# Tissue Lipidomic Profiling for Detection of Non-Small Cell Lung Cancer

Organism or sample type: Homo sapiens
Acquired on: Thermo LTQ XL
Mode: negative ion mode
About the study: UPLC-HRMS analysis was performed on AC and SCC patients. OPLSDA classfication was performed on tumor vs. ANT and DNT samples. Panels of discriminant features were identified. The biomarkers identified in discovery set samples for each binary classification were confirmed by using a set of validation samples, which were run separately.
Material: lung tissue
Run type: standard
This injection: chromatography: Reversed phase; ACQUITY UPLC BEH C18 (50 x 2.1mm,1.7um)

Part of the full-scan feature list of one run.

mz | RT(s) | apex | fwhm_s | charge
210.884 | 811 | 3.6e4 | 15 | -
200.954 | 811 | 3.6e4 | 28 | -
517.073 | 811 | 3.3e4 | 22 | -
346.998 | 811 | 2.9e4 | 10 | -
200.940 | 812 | 5.6e4 | 11 | -
650.556 | 812 | 5.5e4 | 21 | -
271.008 | 812 | 5.4e4 | 18 | -
252.039 | 812 | 4.8e4 | 82 | -
219.009 | 812 | 4.6e4 | 42 | -
143.035 | 812 | 4.4e4 | 20 | -
529.034 | 812 | 3.8e4 | 13 | -
757.631 | 812 | 3.8e4 | 9 | -
151.039 | 812 | 3.6e4 | 48 | -
262.978 | 812 | 3.5e4 | 7 | -
118.029 | 812 | 3.1e4 | 13 | -
736.137 | 812 | 2.9e4 | 6 | -
528.086 | 813 | 5.4e4 | 35 | -
383.354 | 813 | 5.1e4 | 27 | -
606.102 | 813 | 5.0e4 | 8 | -
607.044 | 813 | 4.8e4 | 19 | -
558.925 | 813 | 4.1e4 | 20 | -
189.888 | 813 | 4.1e4 | 32 | -
407.169 | 813 | 4.1e4 | 9 | -
216.007 | 813 | 4.1e4 | 15 | -
682.489 | 813 | 3.7e4 | 12 | -
219.052 | 813 | 3.7e4 | 22 | -
727.624 | 813 | 3.6e4 | 11 | -
515.990 | 813 | 3.6e4 | 6 | -
132.056 | 813 | 3.6e4 | 28 | -
110.023 | 813 | 3.5e4 | 20 | -
186.113 | 813 | 3.1e4 | 8 | -
178.948 | 813 | 3.1e4 | 17 | -
232.915 | 813 | 3.1e4 | 20 | -
180.029 | 813 | 3.0e4 | 7 | -
459.060 | 813 | 2.7e4 | 6 | -
145.040 | 814 | 5.4e4 | 45 | -
248.057 | 814 | 5.3e4 | 12 | -
181.004 | 814 | 5.2e4 | 39 | -
196.044 | 814 | 4.3e4 | 33 | -
576.100 | 814 | 4.3e4 | 29 | -
411.126 | 814 | 4.2e4 | 8 | -
757.506 | 814 | 4.0e4 | 5 | -
171.102 | 814 | 3.6e4 | 21 | -
127.037 | 814 | 3.6e4 | 34 | -
423.328 | 815 | 5.7e4 | 7 | -
353.955 | 815 | 5.7e4 | 26 | -
674.914 | 815 | 5.1e4 | 22 | -
731.616 | 815 | 4.9e4 | 11 | -
635.294 | 815 | 4.7e4 | 28 | -
193.035 | 815 | 4.5e4 | 72 | -
318.096 | 815 | 4.0e4 | 14 | -
143.024 | 815 | 3.9e4 | 51 | -
327.071 | 815 | 3.4e4 | 8 | -
368.890 | 815 | 3.3e4 | 15 | -
221.154 | 815 | 3.1e4 | 11 | -
475.256 | 817 | 4.8e4 | 18 | -
704.598 | 817 | 4.4e4 | 9 | -
508.014 | 817 | 3.6e4 | 9 | -
113.017 | 818 | 4.7e4 | 63 | -
197.852 | 818 | 4.0e4 | 8 | -
286.970 | 818 | 3.8e4 | 14 | -
517.991 | 818 | 3.6e4 | 14 | -
219.051 | 819 | 5.4e4 | 124 | -
769.548 | 819 | 4.9e4 | 17 | -
516.989 | 819 | 4.9e4 | 31 | -
331.973 | 819 | 4.5e4 | 15 | -
126.018 | 819 | 4.5e4 | 40 | -
163.051 | 819 | 4.1e4 | 9 | -
299.099 | 819 | 4.0e4 | 7 | -
796.567 | 820 | 5.2e4 | 12 | -
216.997 | 820 | 4.5e4 | 19 | -
143.070 | 820 | 4.1e4 | 14 | -
112.003 | 820 | 4.0e4 | 126 | -
188.046 | 820 | 3.8e4 | 7 | -
666.493 | 820 | 3.6e4 | 13 | -
149.045 | 820 | 3.1e4 | 11 | -
455.062 | 821 | 4.8e4 | 62 | -
118.004 | 821 | 4.1e4 | 12 | -
499.129 | 821 | 4.0e4 | 27 | -
116.034 | 821 | 3.8e4 | 8 | -
225.036 | 821 | 3.7e4 | 33 | -
120.019 | 821 | 3.3e4 | 22 | -
677.582 | 821 | 3.2e4 | 10 | -
211.062 | 821 | 2.9e4 | 12 | -
453.087 | 821 | 2.8e4 | 7 | -
873.595 | 823 | 4.1e4 | 15 | -
117.054 | 823 | 3.7e4 | 21 | -
353.201 | 823 | 3.3e4 | 13 | -
223.062 | 823 | 3.0e4 | 19 | -
195.067 | 823 | 3.0e4 | 8 | -
236.029 | 823 | 2.6e4 | 8 | -
901.625 | 824 | 5.9e4 | 24 | -
808.992 | 824 | 5.5e4 | 75 | -
337.206 | 824 | 4.7e4 | 13 | -
174.001 | 824 | 3.5e4 | 12 | -
436.032 | 824 | 3.3e4 | 15 | -
767.533 | 824 | 3.2e4 | 7 | -
264.767 | 824 | 2.5e4 | 7 | -
766.618 | 825 | 4.8e4 | 21 | -
740.642 | 825 | 3.1e4 | 11 | -
